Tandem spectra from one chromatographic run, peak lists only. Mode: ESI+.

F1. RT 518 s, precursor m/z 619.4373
strong (>30%): 619.438
weak (<5%): 133.088

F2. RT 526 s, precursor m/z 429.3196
strong (>30%): 311.294 429.319
medium (5-30%): 312.297

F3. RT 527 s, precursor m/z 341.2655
strong (>30%): 341.265
weak (<5%): 106.087 283.263 298.347 326.308

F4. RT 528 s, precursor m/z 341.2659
strong (>30%): 341.265
medium (5-30%): 106.089 298.346
weak (<5%): 283.259 299.349 326.306

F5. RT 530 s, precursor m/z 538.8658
strong (>30%): 133.085 144.076 166.088 177.111 221.139 227.198 289.158 333.189 377.213 385.260 419.221
medium (5-30%): 331.181 435.212

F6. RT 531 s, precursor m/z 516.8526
strong (>30%): 133.085 144.077 177.111 311.289 333.187 377.210 421.242
medium (5-30%): 102.071 166.086 210.107 221.136 261.219 289.164 430.380 481.251 515.352

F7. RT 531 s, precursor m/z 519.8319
strong (>30%): 517.368 519.832
medium (5-30%): 133.086 166.091 177.112 289.164 333.187 375.198 377.211
weak (<5%): 117.094 144.076 155.068 221.136 331.173 359.211 421.230

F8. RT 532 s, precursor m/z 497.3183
strong (>30%): 497.318
medium (5-30%): 177.110 289.162 333.187 494.809
weak (<5%): 133.086 144.075 166.087 188.100 287.144 331.171 349.178 371.244 375.197 377.214 419.227 420.226 457.315 481.266 494.307

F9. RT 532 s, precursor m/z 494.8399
strong (>30%): 133.086 144.077 177.112 289.160 333.189 377.211
medium (5-30%): 102.068 117.091 134.090 135.101 166.089 178.112 210.111 221.134 331.170 375.199 385.255 391.191 419.223 443.304 463.248 481.263

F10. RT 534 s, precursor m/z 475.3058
strong (>30%): 473.343 475.306
medium (5-30%): 133.086 144.075 177.111 377.211 419.226
weak (<5%): 166.084 233.074 282.279 287.144 289.162 331.172 333.186 334.194 337.159 375.207 378.217 463.246 472.303 472.798

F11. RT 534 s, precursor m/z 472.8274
strong (>30%): 121.063 133.086 144.074 166.090 177.113 178.117 188.098 221.136 233.072 289.160 311.292 333.186 334.194 359.189 375.197 377.214 399.272 419.222
medium (5-30%): 89.058 420.223 421.245 450.280

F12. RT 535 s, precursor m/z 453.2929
strong (>30%): 453.292
medium (5-30%): 289.162 377.215 428.266 450.286 450.788
weak (<5%): 133.086 166.087 177.112 333.192 437.231 438.243 451.292 451.768

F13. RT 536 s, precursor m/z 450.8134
strong (>30%): 133.087 144.077 177.110 233.073 251.084 277.098 333.188 377.218 428.266

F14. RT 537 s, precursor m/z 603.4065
strong (>30%): 603.406
medium (5-30%): 403.229
weak (<5%): 133.085 217.120 404.234

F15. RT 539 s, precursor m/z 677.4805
strong (>30%): 677.480

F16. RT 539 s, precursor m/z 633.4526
strong (>30%): 633.455

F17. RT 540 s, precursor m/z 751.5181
strong (>30%): 751.518

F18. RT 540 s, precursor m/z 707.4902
strong (>30%): 707.493
weak (<5%): 707.395

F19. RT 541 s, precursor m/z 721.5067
strong (>30%): 721.507

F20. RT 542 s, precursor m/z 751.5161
strong (>30%): 751.516
weak (<5%): 133.088 177.115 749.498

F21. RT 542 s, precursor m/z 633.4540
strong (>30%): 633.454

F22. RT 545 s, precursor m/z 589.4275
strong (>30%): 589.428
weak (<5%): 215.127 284.263 587.436

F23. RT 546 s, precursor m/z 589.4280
strong (>30%): 589.428
weak (<5%): 215.126 283.260 586.468

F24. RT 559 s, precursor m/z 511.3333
strong (>30%): 511.333
medium (5-30%): 133.083 177.109 289.161 333.187 377.214 413.279
weak (<5%): 311.296 331.169 419.229 421.242 429.284 443.295 508.331

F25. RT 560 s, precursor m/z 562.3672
strong (>30%): 562.368
medium (5-30%): 333.189 377.210
weak (<5%): 117.091 172.110 177.111 289.161 290.164 334.191 378.223 419.218 421.255 559.370 560.419

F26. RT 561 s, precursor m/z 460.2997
strong (>30%): 457.350 460.299
medium (5-30%): 133.088 333.186 457.793 458.354

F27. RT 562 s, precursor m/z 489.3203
strong (>30%): 487.359 489.319
medium (5-30%): 133.084 289.159 311.295 333.189 377.212 419.228
weak (<5%): 312.301 378.214 457.312 486.308

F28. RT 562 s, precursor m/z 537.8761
strong (>30%): 169.193 177.110 257.246 289.159 333.187 377.215 399.267
medium (5-30%): 127.146 133.087 150.095 213.219 290.156 301.274 331.171 334.197 375.195 415.261 419.224 421.242

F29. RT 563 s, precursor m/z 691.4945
strong (>30%): 691.496
weak (<5%): 159.136

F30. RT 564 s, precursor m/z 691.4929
strong (>30%): 691.494

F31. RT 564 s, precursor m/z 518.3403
strong (>30%): 518.339
medium (5-30%): 289.161 333.184 375.195 377.211 419.221
weak (<5%): 117.090 172.107 177.111 334.193 378.218 421.240 515.348

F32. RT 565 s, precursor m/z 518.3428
strong (>30%): 518.341
medium (5-30%): 289.161 333.189 377.214
weak (<5%): 117.089 144.081 161.119 172.107 177.108 290.165 375.196 376.201 419.234 421.232 515.390

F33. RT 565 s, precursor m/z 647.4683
strong (>30%): 647.470
weak (<5%): 177.113 333.179 377.215

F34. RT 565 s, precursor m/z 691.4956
strong (>30%): 691.496

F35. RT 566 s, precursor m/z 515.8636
strong (>30%): 117.090 289.164 333.188 377.212 419.226
medium (5-30%): 177.112 399.269

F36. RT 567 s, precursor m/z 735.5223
strong (>30%): 735.522
weak (<5%): 133.085

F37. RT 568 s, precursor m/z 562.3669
strong (>30%): 562.367
medium (5-30%): 289.161 333.185 377.211 560.415
weak (<5%): 143.085 177.111 290.163 331.175 334.191 371.245 422.243 443.294 464.249 559.374 559.411 559.865

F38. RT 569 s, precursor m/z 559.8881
strong (>30%): 333.185 377.212
medium (5-30%): 117.091 161.120 165.099 166.087 177.109 289.162 331.166 375.200 399.277 419.219 421.235 429.274 457.311 464.254

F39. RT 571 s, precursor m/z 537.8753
strong (>30%): 133.086 289.159 327.200 333.185 377.211 378.212 421.237
medium (5-30%): 161.114 177.110 221.136 271.265 287.148 315.287 334.192 375.198 399.267 413.287 419.227 429.275 457.313 463.247

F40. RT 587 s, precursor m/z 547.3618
strong (>30%): 545.401 547.361
medium (5-30%): 289.162 333.188 377.213
weak (<5%): 117.091 133.085 144.081 172.106 175.129 177.110 194.121 334.188 378.213 413.286 419.226 421.235 422.246 429.279

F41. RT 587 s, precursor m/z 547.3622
strong (>30%): 547.363
medium (5-30%): 289.160 333.189 377.213 545.398
weak (<5%): 133.084 166.090 334.193 375.201 378.212 385.249 399.273 413.287

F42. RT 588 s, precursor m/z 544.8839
strong (>30%): 144.076 172.104 177.109 289.160 333.185 377.216 421.237
medium (5-30%): 117.094 133.085 199.091 334.185 375.198 399.268 463.242

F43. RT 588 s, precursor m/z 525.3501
strong (>30%): 525.348
medium (5-30%): 289.159 290.160 333.187 377.213
weak (<5%): 102.067 133.087 177.113 194.116 371.223 375.203 378.219 419.224 421.233

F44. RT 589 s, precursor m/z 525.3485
strong (>30%): 525.348
medium (5-30%): 333.187 377.212 419.219
weak (<5%): 133.084 172.108 177.114 289.159 309.272 375.198 421.234 443.291 522.843

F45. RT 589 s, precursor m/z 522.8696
strong (>30%): 177.113 289.160 333.185 375.195 377.213
medium (5-30%): 133.087 144.074 166.083 221.136 301.219 331.165 334.189 378.214 385.262 399.264 413.280 419.220 421.241 427.293 443.293 457.307 463.254

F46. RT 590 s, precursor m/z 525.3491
strong (>30%): 525.349
medium (5-30%): 289.159 333.188 377.214
weak (<5%): 117.093 133.087 177.112 283.264 334.191 375.194 378.216 385.263 399.265 419.224 421.238 429.280 457.308 507.272

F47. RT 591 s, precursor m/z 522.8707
strong (>30%): 289.160 333.187 377.212
medium (5-30%): 177.111 385.255 399.269 413.284 419.225 421.236 501.334

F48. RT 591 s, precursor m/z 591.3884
strong (>30%): 591.388
medium (5-30%): 289.161 333.186 377.209 588.414 589.428
weak (<5%): 133.084 161.117 199.169 375.195 457.317 588.369

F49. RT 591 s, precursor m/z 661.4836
strong (>30%): 661.484
weak (<5%): 661.629

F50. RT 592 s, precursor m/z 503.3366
strong (>30%): 501.374 503.335
medium (5-30%): 289.162 333.187 377.214
weak (<5%): 375.189 399.271 413.284 421.239 500.335

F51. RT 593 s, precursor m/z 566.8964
strong (>30%): 177.112 289.161 333.185 334.192 375.201 377.213 413.292 419.233 421.235 471.326
medium (5-30%): 133.086 144.077 161.118 165.101 331.173 371.239 378.210 399.272 429.284

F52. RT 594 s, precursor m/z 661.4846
strong (>30%): 661.486
weak (<5%): 172.106 657.920

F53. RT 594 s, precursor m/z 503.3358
strong (>30%): 503.335
medium (5-30%): 289.160 333.186 375.194 377.214 501.373
weak (<5%): 117.091 133.086 172.104 311.291 385.256 399.274 419.219 421.237

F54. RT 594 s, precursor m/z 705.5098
strong (>30%): 705.510
weak (<5%): 177.114

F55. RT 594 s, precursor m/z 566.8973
strong (>30%): 289.159 333.184 375.200 377.211 419.226
medium (5-30%): 161.118 187.112 421.245

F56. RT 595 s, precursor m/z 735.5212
strong (>30%): 735.522

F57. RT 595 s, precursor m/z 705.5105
strong (>30%): 705.510

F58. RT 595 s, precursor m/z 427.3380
strong (>30%): 427.337
medium (5-30%): 339.324

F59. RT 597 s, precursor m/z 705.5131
strong (>30%): 705.514
weak (<5%): 333.190

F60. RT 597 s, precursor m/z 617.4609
strong (>30%): 617.460
weak (<5%): 289.161 333.190 377.224 547.876

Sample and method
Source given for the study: Homo sapiens
Acquired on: maXis
Health: no asthma
Material: child mattress dust
Project: Mattress Dust
Tags: asthma
